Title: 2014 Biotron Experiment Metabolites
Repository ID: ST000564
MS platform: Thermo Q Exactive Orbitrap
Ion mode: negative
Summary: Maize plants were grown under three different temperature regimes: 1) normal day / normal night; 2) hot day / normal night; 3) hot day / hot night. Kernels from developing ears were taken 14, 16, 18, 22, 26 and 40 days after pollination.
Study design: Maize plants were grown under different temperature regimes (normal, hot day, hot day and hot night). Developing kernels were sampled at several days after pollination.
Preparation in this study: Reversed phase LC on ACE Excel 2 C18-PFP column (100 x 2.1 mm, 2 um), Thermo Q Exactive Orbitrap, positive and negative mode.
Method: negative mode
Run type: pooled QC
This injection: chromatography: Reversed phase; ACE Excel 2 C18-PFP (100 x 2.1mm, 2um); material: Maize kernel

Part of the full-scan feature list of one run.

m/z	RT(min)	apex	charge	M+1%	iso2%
384.9236	0.66	2.0e5	1	43	-
338.9299	0.66	1.9e5	1	34	27
314.9466	0.66	1.5e5	1	23	-
314.9338	0.66	1.3e5	1	35	29
361.9411	0.66	1.0e5	-	-	-
358.9230	0.66	8.5e4	1	31	-
164.9443	0.66	8.2e4	-	-	-
406.9180	0.66	7.2e4	-	-	-
286.9186	0.66	7.1e4	-	-	-
458.9030	0.66	6.9e4	-	-	-
128.9680	0.66	6.2e4	-	-	-
336.9154	0.66	5.4e4	-	-	-
376.9091	0.66	5.1e4	-	-	-
453.9115	0.66	4.7e4	-	-	-
454.9090	0.66	4.4e4	-	-	-
459.9049	0.66	4.3e4	-	-	-
155.9789	0.66	4.1e4	-	-	-
478.9184	0.66	4.0e4	-	-	-
302.8968	0.66	3.9e4	-	-	-
454.9266	0.67	3.4e5	1	47	44
402.9153	0.67	3.2e5	1	35	31
131.9843	0.67	3.2e5	1	11	-
426.9321	0.67	3.1e5	1	40	73
500.9190	0.67	2.6e5	-	-	-
322.9410	0.67	2.5e5	1	31	27
360.9402	0.67	2.2e5	-	-	-
472.9250	0.67	2.1e5	-	-	-
248.9567	0.67	2.1e5	1	17	-
474.9208	0.67	1.9e5	1	44	74
502.9180	0.67	1.6e5	1	43	24
501.9199	0.67	1.6e5	-	-	-
278.9245	0.67	1.6e5	-	-	-
540.9118	0.67	1.6e5	-	-	-
542.9100	0.67	1.5e5	1	45	45
312.9170	0.67	1.5e5	1	27	18
522.9142	0.67	1.5e5	1	48	42
358.9442	0.67	1.2e5	-	-	-
418.8888	0.67	1.1e5	1	26	41
390.9317	0.67	9.8e4	-	-	-
541.9129	0.67	9.2e4	-	-	-
149.9504	0.67	8.5e4	-	-	-
452.9106	0.67	8.4e4	-	-	-
102.9884	0.67	8.1e4	-	-	-
234.9349	0.67	8.0e4	-	-	-
430.9263	0.67	6.8e4	-	-	-
586.9052	0.67	6.3e4	-	-	-
380.9260	0.67	6.1e4	-	-	-
352.8964	0.67	6.0e4	-	-	-
359.9450	0.67	5.9e4	-	-	-
588.9039	0.67	5.9e4	-	-	-
590.9016	0.67	5.8e4	1	59	40
382.9087	0.67	5.1e4	-	-	-
428.8800	0.67	4.7e4	-	-	-
494.9050	0.67	4.7e4	-	-	-
400.8997	0.67	4.5e4	-	-	-
655.8930	0.67	4.5e4	-	-	-
426.9180	0.67	4.4e4	-	-	-
466.8767	0.67	4.3e4	-	-	-
656.8893	0.67	4.1e4	-	-	-
280.9223	0.67	4.1e4	-	-	-
392.9055	0.67	4.0e4	-	-	-
610.8965	0.67	4.0e4	-	-	-
654.8935	0.67	3.8e4	-	-	-
354.8915	0.67	3.7e4	-	-	-
304.9083	0.67	3.4e5	1	18	14
276.9535	0.67	2.6e5	-	-	-
312.9029	0.67	1.8e5	1	17	75
473.9263	0.67	1.4e5	-	-	-
316.8989	0.67	9.9e4	-	-	-
266.9232	0.67	9.0e4	-	-	-
516.8957	0.67	7.9e4	1	38	-
303.9121	0.67	7.6e4	-	-	-
289.9490	0.67	7.6e4	-	-	-
294.8798	0.67	7.4e4	-	-	-
426.8830	0.67	6.3e4	-	-	-
380.9383	0.67	4.9e4	-	-	-
86.9933	0.67	3.8e4	-	-	-
568.9060	0.67	3.8e4	1	60	-
175.9685	0.67	3.7e4	-	-	-
608.8983	0.67	3.6e4	-	-	-
122.9521	0.67	3.4e4	-	-	-
136.8721	0.68	2.9e5	-	-	-
134.8752	0.68	2.5e5	-	-	-
470.9023	0.68	1.7e5	1	40	36
312.9508	0.68	1.2e5	-	-	-
304.8708	0.68	1.1e5	-	-	-
284.9080	0.68	1.1e5	-	-	-
276.8761	0.68	1.1e5	-	-	-
302.8735	0.68	9.7e4	-	-	-
173.9259	0.68	9.6e4	-	-	-
556.8854	0.68	9.6e4	-	-	-
306.8687	0.68	9.0e4	-	-	-
274.8790	0.68	8.3e4	-	-	-
276.9136	0.68	8.1e4	-	-	-
286.9048	0.68	7.8e4	-	-	-
558.8846	0.68	7.5e4	-	-	-
184.8577	0.68	5.7e4	-	-	-
129.9363	0.68	5.4e4	-	-	-
606.8747	0.68	4.1e4	-	-	-
228.9633	0.68	4.9e5	-	-	-
356.9202	0.68	4.7e5	1	25	-
144.9040	0.68	3.5e5	-	-	-
150.9826	0.68	3.3e5	-	-	-
146.9010	0.68	3.2e5	-	-	-
188.8938	0.68	2.5e5	-	-	-
154.9328	0.68	2.3e5	-	-	-
198.9227	0.68	2.1e5	-	-	-
190.8906	0.68	2.0e5	-	-	-
538.8888	0.68	1.8e5	-	-	-
259.0781	0.68	1.6e5	-	-	-
492.8945	0.68	1.3e5	-	-	-
398.9085	0.68	1.0e5	-	-	-
200.9194	0.68	1.0e5	-	-	-
444.9019	0.68	1.0e5	-	-	-
354.9046	0.68	9.1e4	-	-	-
192.8894	0.68	8.7e4	-	-	-
442.9055	0.68	8.5e4	-	-	-
202.9183	0.68	7.8e4	-	-	-
373.0587	0.68	7.6e4	-	-	-
372.8964	0.68	7.2e4	-	-	-
110.9429	0.68	6.7e4	-	-	-
560.8825	0.68	6.4e4	-	-	-
330.9202	0.68	6.1e4	-	-	-
486.8785	0.68	5.6e4	-	-	-
446.9009	0.68	4.4e4	-	-	-
112.9398	0.68	3.7e4	-	-	-
514.8880	0.68	3.5e4	-	-	-
227.9661	0.69	4.3e5	1	19	-
378.9139	0.69	4.3e5	1	16	21
508.8684	0.69	3.0e5	1	38	46
240.9242	0.69	2.5e5	-	-	-
554.8619	0.69	1.9e5	-	-	-
576.8557	0.69	1.0e5	-	-	-
456.8579	0.69	9.5e4	-	-	-
232.9106	0.69	9.4e4	-	-	-
414.8812	0.69	8.3e4	-	-	-
308.9118	0.69	8.1e4	-	-	-
343.0398	0.69	6.0e4	-	-	-
299.0222	0.69	5.9e4	-	-	-
530.8640	0.69	5.0e4	-	-	-
238.9081	0.69	4.8e4	-	-	-
189.9313	0.69	4.6e4	-	-	-
243.9399	0.70	4.8e5	1	17	-
524.8420	0.70	3.0e5	1	34	48
608.8052	0.70	2.2e5	-	-	-
592.8303	0.70	2.1e5	-	-	-
462.8763	0.70	1.2e5	-	-	-
610.8009	0.70	1.2e5	-	-	-
676.7925	0.70	1.1e5	-	-	-
324.8852	0.70	1.1e5	-	-	-
546.8359	0.70	1.1e5	-	-	-
692.7659	0.70	9.3e4	-	-	-
594.8289	0.70	9.3e4	-	-	-
408.8467	0.70	7.7e4	-	-	-
368.8891	0.70	7.4e4	-	-	-
384.8624	0.70	6.9e4	-	-	-
776.7278	0.70	5.0e4	-	-	-
284.9273	0.70	4.6e4	-	-	-
246.9356	0.70	4.2e4	-	-	-
398.8845	0.70	3.6e4	-	-	-
536.8115	0.70	3.5e4	-	-	-
494.8233	0.70	4.4e5	1	19	48
478.8502	0.70	3.5e5	1	19	33
562.8120	0.70	2.6e5	1	18	42
646.7721	0.70	2.0e5	1	23	46
258.9168	0.70	1.9e5	-	-	-
342.8778	0.70	1.4e5	-	-	-
630.7983	0.70	1.0e5	-	-	-
278.8925	0.70	9.7e4	-	-	-
468.8232	0.70	9.4e4	-	-	-
414.8578	0.70	8.0e4	-	-	-
714.7584	0.70	7.8e4	-	-	-
816.6932	0.70	7.8e4	-	-	-
332.9212	0.70	7.6e4	-	-	-
500.8448	0.70	7.3e4	-	-	-
248.9607	0.70	6.9e4	-	-	-
694.7658	0.70	6.8e4	-	-	-
330.8958	0.70	6.4e4	-	-	-
416.8821	0.70	6.3e4	-	-	-
300.9008	0.70	5.9e4	-	-	-
452.8512	0.70	5.5e4	-	-	-
798.7214	0.70	5.1e4	-	-	-
470.8220	0.70	3.7e4	-	-	-
578.7848	0.71	2.7e5	1	20	53
662.7462	0.71	2.1e5	1	20	54
294.8666	0.71	1.6e5	-	-	-
426.8398	0.71	1.3e5	-	-	-
730.7361	0.71	1.3e5	1	28	55
378.8280	0.71	1.2e5	-	-	-
344.8901	0.71	1.1e5	-	-	-
830.6722	0.71	9.0e4	-	-	-
442.8120	0.71	8.6e4	-	-	-
358.8508	0.71	8.3e4	-	-	-
814.6980	0.71	8.0e4	-	-	-
584.8022	0.71	7.7e4	-	-	-
510.8000	0.71	6.1e4	-	-	-
898.6576	0.71	6.0e4	-	-	-
832.6679	0.71	5.7e4	-	-	-
668.7663	0.71	5.2e4	-	-	-
594.7627	0.71	4.7e4	-	-	-
900.6582	0.71	4.6e4	-	-	-
274.8897	0.71	4.4e4	-	-	-
752.7290	0.71	4.1e4	-	-	-
582.7814	0.71	3.5e4	-	-	-
530.7763	0.71	3.5e4	-	-	-
348.8950	0.71	4.4e5	1	6	13
432.8563	0.71	3.2e5	1	9	22
516.8176	0.71	3.2e5	1	9	32
338.9889	0.71	2.5e5	-	-	-
684.7403	0.71	1.8e5	-	-	-
746.7077	0.71	1.3e5	1	32	68
768.7038	0.71	1.3e5	-	-	-
362.8541	0.71	1.0e5	-	-	-
852.6653	0.71	1.0e5	-	-	-
952.6009	0.71	8.8e4	-	-	-
686.7400	0.71	8.2e4	-	-	-
376.9449	0.71	7.5e4	-	-	-
536.7885	0.71	5.7e4	-	-	-
636.7230	0.71	5.5e4	-	-	-
446.8157	0.71	5.4e4	-	-	-
620.7496	0.71	5.4e4	-	-	-
332.8578	0.71	5.4e4	-	-	-
936.6261	0.71	4.9e4	-	-	-
546.7509	0.71	4.0e4	-	-	-
338.8558	0.71	4.0e4	-	-	-
164.9348	0.71	3.7e4	-	-	-
632.7274	0.72	5.0e5	1	10	59
172.9494	0.72	4.6e5	-	-	-
700.7140	0.72	3.7e5	1	13	49
716.6884	0.72	3.2e5	1	15	58
386.7998	0.72	2.5e5	-	-	-
784.6754	0.72	2.4e5	1	26	71
800.6506	0.72	2.2e5	1	15	72
600.7784	0.72	2.0e5	1	12	46
370.8253	0.72	1.6e5	-	-	-
868.6391	0.72	1.5e5	1	30	66
884.6130	0.72	1.0e5	-	-	-
388.7973	0.72	9.4e4	-	-	-
468.8007	0.72	8.9e4	-	-	-
886.6095	0.72	8.8e4	-	-	-
384.8390	0.72	8.8e4	-	-	-
472.8425	0.72	8.5e4	-	-	-
552.7632	0.72	8.4e4	-	-	-
462.7896	0.72	8.2e4	-	-	-
202.9032	0.72	7.3e4	-	-	-
770.7035	0.72	7.2e4	-	-	-
854.6648	0.72	6.3e4	-	-	-
248.8958	0.72	6.2e4	-	-	-
720.6847	0.72	5.9e4	-	-	-
836.6894	0.72	5.6e4	-	-	-
970.5710	0.72	5.2e4	-	-	-
954.5974	0.72	5.1e4	-	-	-
804.6444	0.72	4.8e4	-	-	-
968.5694	0.72	4.3e4	-	-	-
174.9477	0.72	4.0e4	-	-	-
286.8644	0.72	2.8e5	-	-	-
164.9473	0.72	1.9e5	-	-	-
304.8366	0.72	1.2e5	-	-	-
218.8773	0.72	7.3e4	-	-	-
182.9199	0.72	4.7e4	-	-	-
704.7103	0.72	4.6e4	-	-	-
340.8720	0.72	3.8e4	-	-	-
288.8623	0.72	3.8e4	-	-	-
372.8228	0.72	3.7e4	-	-	-
876.5924	0.72	3.6e4	-	-	-
354.8514	0.72	3.4e4	-	-	-
632.8237	0.73	1.2e5	-	-	-
78.9581	0.73	1.1e5	-	-	-
616.8488	0.73	7.2e4	-	-	-
806.6135	0.73	7.0e4	-	-	-
708.6802	0.73	6.3e4	-	-	-
716.7840	0.73	6.2e4	-	-	-
800.7456	0.73	4.3e4	-	-	-
792.6343	0.73	4.2e4	-	-	-
718.7828	0.73	4.2e4	-	-	-
494.9330	0.73	3.6e4	-	-	-
890.5721	0.73	3.4e4	-	-	-
426.9447	0.73	4.1e5	1	13	13
554.7324	0.73	3.4e5	-	-	-
454.7981	0.73	3.4e5	-	-	-
432.8156	0.73	2.5e5	-	-	-
538.7589	0.73	2.3e5	-	-	-
472.7697	0.73	2.2e5	-	-	-
638.6938	0.73	2.0e5	-	-	-
464.9004	0.73	1.8e5	-	-	-
510.9069	0.73	1.8e5	-	-	-
548.8612	0.73	1.7e5	-	-	-
622.7209	0.73	1.5e5	-	-	-
556.7301	0.73	1.4e5	-	-	-
229.0591	0.73	1.2e5	-	-	-
722.6548	0.73	1.2e5	-	-	-
640.6926	0.73	1.2e5	-	-	-
410.9714	0.73	1.1e5	-	-	-
706.6826	0.73	9.6e4	-	-	-
540.7565	0.73	7.8e4	-	-	-
300.8782	0.73	7.8e4	-	-	-
516.7764	0.73	7.2e4	-	-	-
808.6115	0.73	6.9e4	-	-	-
624.7182	0.73	6.6e4	-	-	-
790.6373	0.73	6.6e4	-	-	-
330.8426	0.73	6.2e4	-	-	-
354.8104	0.73	6.1e4	-	-	-
550.8597	0.73	5.5e4	-	-	-
874.6002	0.73	5.4e4	-	-	-
700.8100	0.73	5.2e4	-	-	-
594.8681	0.73	4.9e4	-	-	-
634.8205	0.73	4.8e4	-	-	-
512.9048	0.73	4.3e4	-	-	-
334.8777	0.73	4.3e4	-	-	-
370.8354	0.74	4.9e5	-	-	-
286.8735	0.74	4.2e5	-	-	-
248.9183	0.74	3.6e5	-	-	-
332.8793	0.74	2.6e5	-	-	-
438.7812	0.74	2.0e5	-	-	-
304.8463	0.74	1.7e5	-	-	-
266.8899	0.74	1.7e5	-	-	-
522.7418	0.74	1.5e5	-	-	-
354.8608	0.74	1.0e5	-	-	-
372.8327	0.74	9.8e4	-	-	-
484.7861	0.74	8.9e4	-	-	-
456.7963	0.74	8.6e4	-	-	-
506.7678	0.74	8.3e4	-	-	-
434.8126	0.74	8.1e4	-	-	-
522.7835	0.74	8.1e4	-	-	-
438.8220	0.74	8.0e4	-	-	-
332.8678	0.74	7.7e4	-	-	-
416.8408	0.74	7.4e4	-	-	-
270.9004	0.74	7.3e4	-	-	-
600.8342	0.74	6.8e4	-	-	-
524.7393	0.74	6.4e4	-	-	-
288.8722	0.74	5.9e4	-	-	-
690.6632	0.74	5.1e4	-	-	-
416.8279	0.74	5.0e4	-	-	-
400.8254	0.75	3.0e5	-	-	-
238.0235	0.75	2.9e5	-	-	-
286.8528	0.75	2.2e5	-	-	-
355.9189	0.75	1.4e5	-	-	-
288.8505	0.75	1.3e5	-	-	-
370.8158	0.75	1.3e5	-	-	-
606.7031	0.75	1.1e5	-	-	-
384.8503	0.75	9.9e4	-	-	-
439.8809	0.75	9.4e4	-	-	-
271.9577	0.75	9.4e4	-	-	-
354.8196	0.75	9.1e4	-	-	-
422.8067	0.75	9.0e4	-	-	-
270.8795	0.75	8.2e4	-	-	-
354.8404	0.75	8.0e4	-	-	-
372.8129	0.75	7.3e4	-	-	-
402.8227	0.75	7.1e4	-	-	-
248.9053	0.75	6.1e4	-	-	-
490.7516	0.75	5.7e4	-	-	-
562.8786	0.75	5.7e4	-	-	-
466.8913	0.75	5.5e4	-	-	-
516.8718	0.75	5.1e4	-	-	-
523.8418	0.75	5.0e4	-	-	-
338.8454	0.75	4.9e4	-	-	-
684.7954	0.75	4.6e4	-	-	-
366.9558	0.75	3.6e4	-	-	-
668.8204	0.75	3.3e4	-	-	-
120.9277	0.75	3.7e5	-	-	-
102.9564	0.75	1.8e5	-	-	-
478.9172	0.75	1.7e5	-	-	-
251.0768	0.75	1.6e5	-	-	-
222.0496	0.75	1.4e5	-	-	-
338.8248	0.75	1.2e5	-	-	-
300.8896	0.75	1.1e5	-	-	-
254.9677	0.75	1.1e5	-	-	-
382.9291	0.75	1.1e5	-	-	-
376.7802	0.75	9.7e4	-	-	-
202.8921	0.75	9.6e4	-	-	-
292.8196	0.75	8.5e4	-	-	-
298.9683	0.75	8.4e4	-	-	-
421.8698	0.75	8.1e4	-	-	-
407.8904	0.75	8.0e4	-	-	-
318.8615	0.75	7.8e4	-	-	-
452.7966	0.75	7.2e4	-	-	-
339.9454	0.75	6.4e4	-	-	-
356.0862	0.75	6.3e4	-	-	-
104.9536	0.75	6.0e4	-	-	-
340.8217	0.75	5.4e4	-	-	-
298.8529	0.75	5.3e4	-	-	-
471.0750	0.75	5.3e4	-	-	-
434.9012	0.75	5.0e4	-	-	-
204.8891	0.75	4.6e4	-	-	-
339.9065	0.75	4.5e4	-	-	-
341.1081	0.75	4.3e4	-	-	-
423.9064	0.75	3.5e4	-	-	-
239.9675	0.76	4.6e5	-	-	-
199.0335	0.76	3.4e5	-	-	-
247.0338	0.76	2.4e5	-	-	-
257.0657	0.76	2.4e5	-	-	-
274.0444	0.76	2.2e5	-	-	-
177.9676	0.76	2.1e5	-	-	-
337.9084	0.76	1.8e5	-	-	-
254.8634	0.76	1.5e5	-	-	-
321.9341	0.76	1.0e5	-	-	-
350.9403	0.76	1.0e5	-	-	-
389.8795	0.76	9.9e4	-	-	-
323.9289	0.76	9.9e4	-	-	-
390.7955	0.76	6.7e4	-	-	-
